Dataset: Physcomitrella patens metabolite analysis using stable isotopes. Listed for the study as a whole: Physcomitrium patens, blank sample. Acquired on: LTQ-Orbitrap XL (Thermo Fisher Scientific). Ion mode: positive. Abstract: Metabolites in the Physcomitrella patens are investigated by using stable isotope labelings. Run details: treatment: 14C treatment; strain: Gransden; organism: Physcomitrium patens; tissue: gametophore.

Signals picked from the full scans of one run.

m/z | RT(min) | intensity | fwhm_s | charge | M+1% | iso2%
427.157 | 18.38 | 8.8e5 | 9 | - | - | -
163.039 | 18.38 | 7.4e5 | 20 | - | - | -
428.161 | 18.38 | 7.1e5 | 9 | - | - | -
429.164 | 18.38 | 4.7e5 | 9 | 1 | 47 | 23
367.160 | 18.38 | 3.9e5 | 13 | - | - | -
349.149 | 18.38 | 3.5e5 | 11 | - | - | -
368.163 | 18.38 | 3.2e5 | 13 | - | - | -
350.153 | 18.38 | 2.6e5 | 11 | - | - | -
384.187 | 18.38 | 1.8e5 | 11 | - | - | -
369.167 | 18.38 | 1.8e5 | 13 | - | - | -
351.156 | 18.38 | 1.6e5 | 11 | - | - | -
385.190 | 18.38 | 1.5e5 | 11 | - | - | -
300.080 | 18.41 | 6.9e5 | 29 | - | - | -
360.129 | 18.41 | 6.3e5 | 11 | - | - | -
164.042 | 18.41 | 5.9e5 | 6 | - | - | -
299.076 | 18.41 | 5.2e5 | 29 | - | - | -
301.083 | 18.41 | 5.0e5 | 29 | - | - | -
361.132 | 18.41 | 4.7e5 | 11 | - | - | -
181.050 | 18.41 | 3.2e5 | 12 | - | - | -
302.086 | 18.41 | 3.1e5 | 27 | - | - | -
165.046 | 18.41 | 3.1e5 | 27 | - | - | -
362.136 | 18.41 | 2.9e5 | 11 | 1 | 37 | 24
376.223 | 18.46 | 2.2e5 | 11 | - | - | -
377.226 | 18.46 | 1.6e5 | 11 | - | - | -
452.213 | 18.51 | 8.5e5 | 10 | - | - | -
453.216 | 18.51 | 7.0e5 | 10 | - | - | -
204.144 | 18.51 | 4.1e5 | 7 | - | - | -
454.219 | 18.51 | 3.6e5 | 10 | 1 | 45 | 22
670.245 | 18.51 | 3.3e5 | 8 | 1 | 59 | 32
280.213 | 18.51 | 3.0e5 | 10 | 1 | 29 | -
166.086 | 18.51 | 2.4e5 | 13 | - | - | -
301.149 | 18.51 | 2.4e5 | 8 | - | - | -
204.646 | 18.51 | 2.3e5 | 7 | - | - | -
290.160 | 18.51 | 1.7e5 | 10 | - | - | -
205.147 | 18.51 | 1.7e5 | 6 | - | - | -
279.210 | 18.53 | 7.4e5 | 10 | - | - | -
300.146 | 18.53 | 4.6e5 | 10 | - | - | -
668.238 | 18.53 | 4.5e5 | 8 | - | - | -
669.242 | 18.53 | 4.4e5 | 8 | - | - | -
667.235 | 18.53 | 3.3e5 | 8 | - | - | -
251.096 | 18.53 | 2.9e5 | 7 | 1 | 9 | -
362.207 | 18.53 | 2.4e5 | 11 | - | - | -
363.211 | 18.53 | 1.5e5 | 10 | - | - | -
738.281 | 18.55 | 5.9e5 | 16 | - | - | -
739.284 | 18.55 | 5.0e5 | 15 | 1 | 64 | 50
371.641 | 18.55 | 4.0e5 | 9 | 2 | 71 | -
707.315 | 18.55 | 3.9e5 | 9 | - | - | -
706.311 | 18.55 | 3.9e5 | 9 | - | - | -
708.318 | 18.55 | 3.3e5 | 9 | 1 | 66 | 37
770.271 | 18.55 | 3.0e5 | 9 | - | - | -
771.274 | 18.55 | 3.0e5 | 9 | - | - | -
772.276 | 18.55 | 2.5e5 | 9 | - | - | -
372.645 | 18.55 | 2.3e5 | 7 | 2 | 62 | -
248.149 | 18.55 | 2.3e5 | 10 | - | - | -
773.279 | 18.55 | 2.2e5 | 9 | - | - | -
344.228 | 18.55 | 2.0e5 | 9 | 1 | 16 | -
774.283 | 18.55 | 2.0e5 | 9 | 1 | 62 | 48
705.308 | 18.55 | 1.8e5 | 7 | - | - | -
227.086 | 18.55 | 1.8e5 | 7 | - | - | -
300.199 | 18.55 | 1.8e5 | 12 | 2 | 39 | -
227.588 | 18.55 | 1.6e5 | 7 | - | - | -
225.149 | 18.58 | 2.1e5 | 10 | - | - | -
309.191 | 18.58 | 2.0e5 | 7 | - | - | -
471.244 | 18.58 | 1.5e5 | 7 | - | - | -
355.102 | 18.63 | 8.1e5 | 17 | - | - | -
337.092 | 18.63 | 4.1e5 | 15 | - | - | -
356.106 | 18.63 | 3.7e5 | 11 | - | - | -
319.081 | 18.63 | 2.9e5 | 10 | - | - | -
394.179 | 18.63 | 2.1e5 | 10 | - | - | -
393.176 | 18.63 | 2.0e5 | 11 | - | - | -
338.095 | 18.63 | 2.0e5 | 10 | - | - | -
145.122 | 18.63 | 1.9e5 | 10 | - | - | -
320.085 | 18.63 | 1.6e5 | 10 | 1 | 30 | 21
763.249 | 18.63 | 1.6e5 | 8 | 1 | 70 | 40
357.109 | 18.63 | 1.6e5 | 11 | - | - | -
762.246 | 18.63 | 1.5e5 | 10 | - | - | -
391.143 | 18.65 | 7.8e5 | 18 | 1 | 41 | 20
595.233 | 18.65 | 1.9e5 | 16 | - | - | -
429.216 | 18.65 | 1.8e5 | 10 | - | - | -
594.230 | 18.65 | 1.6e5 | 17 | - | - | -
428.213 | 18.68 | 2.7e5 | 11 | - | - | -
426.205 | 18.68 | 2.5e5 | 17 | - | - | -
596.236 | 18.68 | 1.9e5 | 17 | - | - | -
597.240 | 18.68 | 1.7e5 | 16 | - | - | -
208.162 | 18.71 | 4.4e5 | 10 | - | - | -
425.202 | 18.71 | 2.9e5 | 16 | - | - | -
209.165 | 18.71 | 1.8e5 | 5 | - | - | -
465.170 | 18.71 | 1.5e5 | 10 | - | - | -
273.217 | 18.74 | 8.6e5 | 11 | - | - | -
274.221 | 18.74 | 5.3e5 | 11 | - | - | -
275.224 | 18.74 | 3.0e5 | 11 | - | - | -
209.667 | 18.74 | 2.8e5 | 6 | - | - | -
368.163 | 18.74 | 2.2e5 | 13 | - | - | -
367.160 | 18.74 | 2.2e5 | 14 | - | - | -
479.186 | 18.77 | 1.5e5 | 12 | - | - | -
344.134 | 18.79 | 7.4e5 | 11 | - | - | -
345.137 | 18.79 | 4.7e5 | 11 | - | - | -
187.653 | 18.79 | 3.6e5 | 6 | - | - | -
346.141 | 18.79 | 3.0e5 | 9 | - | - | -
165.055 | 18.79 | 2.7e5 | 11 | - | - | -
347.144 | 18.79 | 1.5e5 | 9 | - | - | -
370.711 | 18.81 | 5.9e5 | 6 | 2 | 67 | -
370.209 | 18.81 | 5.8e5 | 6 | - | - | -
369.707 | 18.81 | 4.8e5 | 6 | - | - | -
371.714 | 18.81 | 4.2e5 | 7 | 2 | 68 | -
424.147 | 18.81 | 2.6e5 | 9 | - | - | -
224.176 | 18.81 | 1.7e5 | 7 | - | - | -
416.321 | 18.84 | 9.8e5 | 7 | - | - | -
417.324 | 18.84 | 5.7e5 | 7 | - | - | -
188.657 | 18.84 | 5.3e5 | 8 | - | - | -
374.300 | 18.84 | 5.1e5 | 8 | - | - | -
210.671 | 18.84 | 3.6e5 | 7 | 1 | 21 | -
418.327 | 18.84 | 3.2e5 | 7 | - | - | -
206.662 | 18.84 | 3.0e5 | 9 | 1 | 22 | 14
130.065 | 18.84 | 2.9e5 | 7 | - | - | -
423.143 | 18.84 | 2.9e5 | 9 | - | - | -
393.212 | 18.84 | 2.7e5 | 9 | - | - | -
393.713 | 18.84 | 2.4e5 | 9 | 2 | 72 | -
392.710 | 18.84 | 2.3e5 | 11 | - | - | -
206.653 | 18.84 | 2.2e5 | 11 | 2 | 35 | -
376.306 | 18.84 | 1.9e5 | 8 | - | - | -
578.227 | 18.84 | 1.9e5 | 9 | - | - | -
206.665 | 18.84 | 1.8e5 | 11 | - | - | -
189.660 | 18.84 | 1.7e5 | 8 | - | - | -
126.103 | 18.84 | 1.7e5 | 6 | - | - | -
411.747 | 18.84 | 1.7e5 | 8 | 2 | 55 | -
419.331 | 18.84 | 1.5e5 | 7 | - | - | -
772.287 | 18.86 | 4.2e5 | 19 | 1 | 69 | 40
206.652 | 18.86 | 3.4e5 | 11 | 2 | 22 | -
189.158 | 18.86 | 2.7e5 | 9 | - | - | -
375.303 | 18.86 | 2.5e5 | 9 | - | - | -
207.657 | 18.86 | 2.1e5 | 8 | 1 | 20 | -
579.230 | 18.86 | 1.7e5 | 11 | - | - | -
542.201 | 18.86 | 1.5e5 | 6 | 2 | 89 | -
206.649 | 18.86 | 1.5e5 | 11 | - | - | -
775.297 | 18.86 | 1.4e5 | 12 | 1 | 50 | 39
409.180 | 18.89 | 7.0e5 | 8 | - | - | -
756.291 | 18.89 | 5.6e5 | 6 | 1 | 75 | 42
408.177 | 18.89 | 5.4e5 | 8 | - | - | -
410.183 | 18.89 | 5.3e5 | 8 | - | - | -
743.297 | 18.89 | 1.9e5 | 13 | 1 | 44 | 31
492.687 | 18.91 | 9.3e5 | 10 | 2 | 73 | -
492.186 | 18.91 | 8.5e5 | 10 | - | - | -
191.070 | 18.91 | 2.2e5 | 8 | - | - | -
402.111 | 18.94 | 1.8e5 | 10 | - | - | -
401.108 | 18.94 | 1.6e5 | 11 | - | - | -
310.092 | 18.94 | 1.5e5 | 11 | - | - | -
446.156 | 18.97 | 2.1e5 | 10 | - | - | -
393.636 | 18.97 | 1.6e5 | 22 | - | - | -
377.641 | 19.00 | 2.5e5 | 10 | 2 | 66 | -
299.171 | 19.02 | 9.6e5 | 8 | - | - | -
231.161 | 19.02 | 5.7e5 | 8 | 1 | 22 | -
300.174 | 19.02 | 3.9e5 | 8 | - | - | -
424.172 | 19.02 | 2.0e5 | 10 | - | - | -
425.175 | 19.02 | 1.9e5 | 11 | - | - | -
301.177 | 19.02 | 1.8e5 | 8 | - | - | -
770.270 | 19.05 | 4.6e5 | 8 | - | - | -
345.278 | 19.05 | 4.3e5 | 8 | 1 | 17 | 35
771.274 | 19.05 | 4.2e5 | 10 | 1 | 68 | 63
372.297 | 19.05 | 3.7e5 | 8 | - | - | -
774.282 | 19.05 | 2.3e5 | 8 | - | - | -
775.285 | 19.05 | 1.8e5 | 6 | 1 | 62 | -
191.143 | 19.05 | 1.6e5 | 8 | - | - | -
209.166 | 19.07 | 8.5e5 | 6 | - | - | -
371.651 | 19.07 | 6.0e5 | 10 | 2 | 59 | -
416.321 | 19.07 | 1.9e5 | 8 | - | - | -
341.226 | 19.07 | 1.6e5 | 13 | - | - | -
339.219 | 19.10 | 6.0e5 | 10 | - | - | -
209.667 | 19.10 | 5.2e5 | 8 | - | - | -
340.222 | 19.10 | 3.2e5 | 11 | - | - | -
595.233 | 19.10 | 2.3e5 | 13 | - | - | -
596.236 | 19.10 | 2.1e5 | 13 | - | - | -
261.087 | 19.10 | 2.0e5 | 10 | - | - | -
597.240 | 19.10 | 1.7e5 | 13 | - | - | -
594.230 | 19.10 | 1.5e5 | 16 | - | - | -
394.142 | 19.13 | 5.5e5 | 11 | - | - | -
395.146 | 19.13 | 5.0e5 | 11 | - | - | -
393.139 | 19.13 | 5.0e5 | 11 | - | - | -
429.180 | 19.13 | 3.7e5 | 10 | - | - | -
428.176 | 19.13 | 3.3e5 | 10 | - | - | -
396.149 | 19.13 | 2.9e5 | 13 | - | - | -
430.183 | 19.13 | 2.6e5 | 10 | - | - | -
584.724 | 19.13 | 2.5e5 | 8 | 2 | 81 | -
406.238 | 19.13 | 2.5e5 | 8 | - | - | -
407.241 | 19.13 | 2.3e5 | 6 | - | - | -
584.222 | 19.13 | 2.0e5 | 6 | - | - | -
408.245 | 19.13 | 1.7e5 | 10 | - | - | -
397.153 | 19.13 | 1.7e5 | 11 | 1 | 33 | 19
583.720 | 19.13 | 1.6e5 | 8 | - | - | -
431.187 | 19.13 | 1.5e5 | 10 | 1 | 46 | -
405.235 | 19.13 | 1.5e5 | 8 | - | - | -
235.180 | 19.16 | 3.4e5 | 31 | - | - | -
300.199 | 19.16 | 2.1e5 | 11 | 2 | 34 | -
187.653 | 19.18 | 8.8e5 | 7 | - | - | -
188.155 | 19.18 | 5.0e5 | 5 | - | - | -
260.205 | 19.18 | 4.3e5 | 8 | - | - | -
373.296 | 19.18 | 3.9e5 | 8 | - | - | -
261.208 | 19.18 | 3.5e5 | 8 | - | - | -
259.202 | 19.18 | 3.2e5 | 8 | - | - | -
188.657 | 19.18 | 2.8e5 | 8 | - | - | -
374.300 | 19.18 | 2.1e5 | 7 | - | - | -
262.212 | 19.18 | 1.6e5 | 8 | - | - | -
343.175 | 19.18 | 1.6e5 | 8 | - | - | -
189.158 | 19.18 | 1.5e5 | 7 | - | - | -
423.143 | 19.21 | 3.5e5 | 8 | - | - | -
424.147 | 19.21 | 3.4e5 | 8 | 1 | 45 | 14
443.672 | 19.21 | 2.1e5 | 7 | 2 | 60 | -
443.171 | 19.21 | 2.1e5 | 7 | - | - | -
532.138 | 19.24 | 7.2e5 | 10 | - | - | -
533.141 | 19.24 | 6.8e5 | 10 | - | - | -
274.238 | 19.24 | 5.6e5 | 8 | 1 | 15 | -
531.135 | 19.24 | 5.6e5 | 10 | - | - | -
534.145 | 19.24 | 4.7e5 | 10 | - | - | -
535.148 | 19.24 | 3.2e5 | 10 | - | - | -
550.168 | 19.24 | 2.4e5 | 8 | 1 | 57 | -
549.165 | 19.24 | 2.4e5 | 10 | - | - | -
536.151 | 19.24 | 2.0e5 | 10 | 1 | 55 | 38
548.161 | 19.24 | 1.9e5 | 8 | - | - | -
376.223 | 19.27 | 5.1e5 | 10 | - | - | -
377.227 | 19.27 | 3.8e5 | 10 | - | - | -
388.254 | 19.27 | 2.1e5 | 10 | - | - | -
378.230 | 19.27 | 2.1e5 | 10 | - | - | -
392.218 | 19.27 | 2.0e5 | 11 | - | - | -
393.221 | 19.27 | 1.6e5 | 8 | - | - | -
729.290 | 19.27 | 1.5e5 | 7 | 1 | 64 | 48
726.281 | 19.27 | 1.4e5 | 7 | - | - | -
418.161 | 19.30 | 8.1e5 | 8 | - | - | -
260.258 | 19.30 | 4.3e5 | 10 | 1 | 15 | -
419.164 | 19.30 | 3.9e5 | 10 | - | - | -
420.168 | 19.30 | 3.0e5 | 8 | - | - | -
421.171 | 19.30 | 1.8e5 | 11 | - | - | -
295.086 | 19.32 | 4.5e5 | 8 | 1 | 12 | -
557.206 | 19.32 | 2.5e5 | 8 | 2 | 90 | -
556.705 | 19.32 | 1.9e5 | 10 | - | - | -
213.647 | 19.32 | 1.8e5 | 13 | 2 | 32 | -
337.212 | 19.35 | 1.0e6 | 11 | - | - | -
374.145 | 19.35 | 6.8e5 | 9 | - | - | -
338.216 | 19.35 | 6.4e5 | 9 | - | - | -
375.148 | 19.35 | 3.7e5 | 8 | 1 | 39 | 14
339.219 | 19.35 | 3.2e5 | 11 | - | - | -
328.103 | 19.37 | 2.1e5 | 13 | - | - | -
410.166 | 19.37 | 1.7e5 | 14 | - | - | -
329.106 | 19.37 | 1.6e5 | 11 | - | - | -
411.169 | 19.37 | 1.5e5 | 13 | - | - | -
381.139 | 19.40 | 2.0e5 | 9 | - | - | -
382.143 | 19.40 | 1.8e5 | 11 | - | - | -
130.159 | 19.42 | 6.9e5 | 6 | - | - | -
472.208 | 19.42 | 1.9e5 | 8 | 1 | 50 | 21
685.272 | 19.42 | 1.5e5 | 9 | - | - | -
382.161 | 19.45 | 7.3e5 | 9 | - | - | -
217.097 | 19.45 | 2.9e5 | 9 | - | - | -
385.171 | 19.45 | 2.9e5 | 8 | - | - | -
386.174 | 19.45 | 1.5e5 | 8 | 1 | 41 | 22
714.308 | 19.45 | 1.5e5 | 14 | - | - | -
383.164 | 19.47 | 7.1e5 | 8 | - | - | -
384.168 | 19.47 | 4.8e5 | 8 | - | - | -
358.197 | 19.47 | 2.6e5 | 8 | - | - | -
712.301 | 19.47 | 1.9e5 | 14 | - | - | -
713.305 | 19.47 | 1.7e5 | 12 | - | - | -
276.227 | 19.50 | 8.7e5 | 9 | - | - | -
277.231 | 19.50 | 4.0e5 | 8 | - | - | -
245.186 | 19.50 | 1.5e5 | 8 | - | - | -
669.277 | 19.53 | 4.1e5 | 9 | - | - | -
670.280 | 19.53 | 3.1e5 | 9 | - | - | -
671.284 | 19.53 | 2.2e5 | 9 | - | - | -
672.287 | 19.53 | 1.8e5 | 9 | - | - | -
411.092 | 19.55 | 2.5e5 | 10 | - | - | -
412.096 | 19.55 | 1.9e5 | 10 | - | - | -
261.087 | 19.58 | 5.0e5 | 10 | - | - | -
262.090 | 19.58 | 2.2e5 | 10 | - | - | -
622.216 | 19.58 | 2.0e5 | 10 | - | - | -
623.219 | 19.58 | 1.9e5 | 10 | - | - | -
621.212 | 19.58 | 1.5e5 | 8 | - | - | -
260.205 | 19.58 | 1.5e5 | 8 | - | - | -
302.123 | 19.63 | 2.0e5 | 10 | - | - | -
260.258 | 19.66 | 3.4e5 | 11 | - | - | -
385.190 | 19.66 | 2.2e5 | 9 | - | - | -
443.672 | 19.69 | 4.8e5 | 9 | 2 | 73 | -
443.171 | 19.69 | 4.2e5 | 9 | - | - | -
384.186 | 19.69 | 2.5e5 | 8 | - | - | -
367.160 | 19.69 | 1.9e5 | 9 | - | - | -
368.163 | 19.69 | 1.6e5 | 9 | - | - | -
249.061 | 19.69 | 1.5e5 | 16 | - | - | -
205.649 | 19.72 | 3.2e5 | 7 | 2 | 32 | -
338.153 | 19.74 | 8.4e5 | 9 | - | - | -
409.180 | 19.74 | 4.5e5 | 12 | - | - | -
189.127 | 19.74 | 3.9e5 | 9 | - | - | -
408.177 | 19.74 | 3.8e5 | 11 | - | - | -
385.317 | 19.74 | 3.7e5 | 9 | - | - | -
339.157 | 19.74 | 3.7e5 | 9 | - | - | -
410.183 | 19.74 | 3.6e5 | 12 | - | - | -
386.321 | 19.74 | 3.1e5 | 9 | - | - | -
411.187 | 19.74 | 2.4e5 | 12 | - | - | -
387.324 | 19.74 | 2.3e5 | 9 | - | - | -
405.231 | 19.74 | 2.2e5 | 9 | - | - | -
190.131 | 19.74 | 2.0e5 | 9 | - | - | -
404.228 | 19.74 | 2.0e5 | 9 | - | - | -
722.341 | 19.74 | 2.0e5 | 6 | - | - | -
723.344 | 19.74 | 2.0e5 | 6 | - | - | -
340.160 | 19.74 | 2.0e5 | 9 | - | - | -
406.235 | 19.74 | 1.9e5 | 7 | - | - | -
724.347 | 19.74 | 1.7e5 | 6 | 1 | 54 | 33
225.148 | 19.74 | 1.6e5 | 9 | - | - | -
721.337 | 19.74 | 1.6e5 | 7 | - | - | -
708.253 | 19.76 | 1.5e5 | 7 | - | - | -
404.155 | 19.79 | 5.8e5 | 11 | - | - | -
405.159 | 19.79 | 5.1e5 | 11 | - | - | -
406.162 | 19.79 | 2.8e5 | 11 | - | - | -
391.143 | 19.79 | 2.7e5 | 9 | 1 | 37 | 13
319.081 | 19.79 | 2.7e5 | 11 | - | - | -
374.116 | 19.79 | 2.5e5 | 9 | 1 | 30 | 15
337.092 | 19.79 | 2.2e5 | 9 | - | - | -
333.097 | 19.79 | 2.0e5 | 11 | - | - | -
334.100 | 19.79 | 1.7e5 | 11 | - | - | -
356.106 | 19.79 | 1.6e5 | 9 | - | - | -
320.085 | 19.79 | 1.6e5 | 11 | 1 | 36 | 17
407.165 | 19.79 | 1.5e5 | 11 | - | - | -
369.118 | 19.79 | 1.4e5 | 11 | - | - | -
437.175 | 19.81 | 8.0e5 | 8 | - | - | -
436.172 | 19.81 | 7.6e5 | 8 | - | - | -
274.238 | 19.81 | 6.2e5 | 8 | - | - | -
438.178 | 19.81 | 6.2e5 | 8 | - | - | -
390.140 | 19.81 | 4.3e5 | 9 | - | - | -
373.113 | 19.81 | 4.0e5 | 9 | - | - | -
439.182 | 19.81 | 3.6e5 | 8 | - | - | -
355.102 | 19.81 | 3.3e5 | 9 | - | - | -
440.185 | 19.81 | 1.7e5 | 8 | 1 | 46 | -
362.208 | 19.84 | 4.4e5 | 12 | - | - | -
363.211 | 19.87 | 2.4e5 | 12 | - | - | -
432.280 | 19.87 | 2.0e5 | 9 | - | - | -
394.180 | 19.90 | 4.2e5 | 15 | - | - | -
377.641 | 19.90 | 2.4e5 | 9 | 2 | 76 | -
395.183 | 19.90 | 2.3e5 | 13 | - | - | -
548.161 | 19.94 | 7.7e5 | 13 | - | - | -
551.171 | 19.94 | 6.3e5 | 13 | - | - | -
552.175 | 19.94 | 4.2e5 | 11 | 1 | 55 | 27
609.256 | 19.94 | 2.2e5 | 8 | 1 | 38 | -
549.164 | 19.96 | 1.0e6 | 13 | - | - | -
379.206 | 19.96 | 9.4e5 | 10 | - | - | -
531.135 | 19.96 | 9.1e5 | 11 | - | - | -
550.168 | 19.96 | 8.9e5 | 13 | - | - | -
534.145 | 19.96 | 8.5e5 | 11 | - | - | -
535.148 | 19.96 | 5.3e5 | 10 | - | - | -
380.209 | 19.96 | 5.2e5 | 10 | - | - | -
514.128 | 19.96 | 4.7e5 | 11 | - | - | -
515.131 | 19.96 | 4.2e5 | 11 | - | - | -
513.124 | 19.96 | 4.0e5 | 11 | - | - | -
396.101 | 19.96 | 3.9e5 | 13 | - | - | -
644.716 | 19.96 | 3.7e5 | 6 | 2 | 93 | -
395.097 | 19.96 | 3.7e5 | 18 | - | - | -
516.134 | 19.96 | 3.3e5 | 11 | - | - | -
536.151 | 19.96 | 3.1e5 | 11 | 1 | 53 | -
397.104 | 19.96 | 3.1e5 | 13 | - | - | -
381.212 | 19.96 | 2.8e5 | 10 | - | - | -
644.215 | 19.96 | 2.3e5 | 8 | - | - | -
517.137 | 19.96 | 2.0e5 | 10 | 1 | 50 | -
557.244 | 19.96 | 1.7e5 | 8 | - | - | -
283.081 | 19.96 | 1.7e5 | 11 | - | - | -
398.107 | 19.96 | 1.6e5 | 11 | - | - | -
382.216 | 19.96 | 1.6e5 | 10 | - | - | -
395.191 | 19.98 | 2.9e5 | 8 | - | - | -
396.195 | 19.98 | 2.5e5 | 8 | 1 | 37 | -
575.274 | 19.98 | 2.1e5 | 9 | - | - | -
558.247 | 19.98 | 2.1e5 | 8 | - | - | -
574.271 | 19.98 | 1.8e5 | 11 | - | - | -
576.277 | 19.98 | 1.5e5 | 8 | 1 | 57 | 29
382.161 | 20.01 | 9.7e5 | 10 | - | - | -
383.164 | 20.01 | 9.6e5 | 7 | - | - | -
384.168 | 20.01 | 6.9e5 | 7 | - | - | -
385.171 | 20.01 | 4.7e5 | 7 | - | - | -
386.174 | 20.01 | 2.4e5 | 6 | 1 | 42 | -
549.441 | 20.03 | 8.5e5 | 7 | 1 | 56 | 28
545.427 | 20.03 | 8.1e5 | 7 | - | - | -
821.651 | 20.03 | 2.1e5 | 4 | - | - | -
819.644 | 20.03 | 2.0e5 | 6 | - | - | -
412.181 | 20.03 | 1.6e5 | 19 | - | - | -
198.207 | 20.03 | 1.6e5 | 12 | - | - | -
540.220 | 20.08 | 9.2e5 | 9 | 1 | 48 | 21
464.194 | 20.08 | 8.9e5 | 7 | - | - | -
465.197 | 20.08 | 6.8e5 | 7 | - | - | -
462.187 | 20.08 | 6.5e5 | 7 | - | - | -
273.231 | 20.08 | 4.9e5 | 10 | - | - | -
274.234 | 20.08 | 3.9e5 | 10 | - | - | -
466.201 | 20.08 | 3.9e5 | 7 | - | - | -
446.183 | 20.08 | 3.3e5 | 7 | - | - | -
275.210 | 20.08 | 3.2e5 | 9 | 1 | 29 | -
275.238 | 20.08 | 2.7e5 | 10 | - | - | -
467.204 | 20.08 | 2.0e5 | 7 | - | - | -
447.187 | 20.08 | 1.9e5 | 10 | - | - | -
463.191 | 20.11 | 8.8e5 | 7 | - | - | -
445.180 | 20.11 | 2.7e5 | 7 | - | - | -
444.177 | 20.11 | 1.9e5 | 6 | - | - | -
483.682 | 20.11 | 1.8e5 | 9 | 2 | 85 | -
300.079 | 20.13 | 1.9e5 | 9 | - | - | -
337.212 | 20.13 | 1.7e5 | 7 | - | - | -
390.140 | 20.13 | 1.7e5 | 12 | - | - | -
299.076 | 20.13 | 1.7e5 | 11 | - | - | -
472.208 | 20.15 | 8.2e5 | 8 | 1 | 43 | 22
163.039 | 20.15 | 1.8e5 | 8 | - | - | -
261.208 | 20.18 | 7.0e5 | 8 | - | - | -
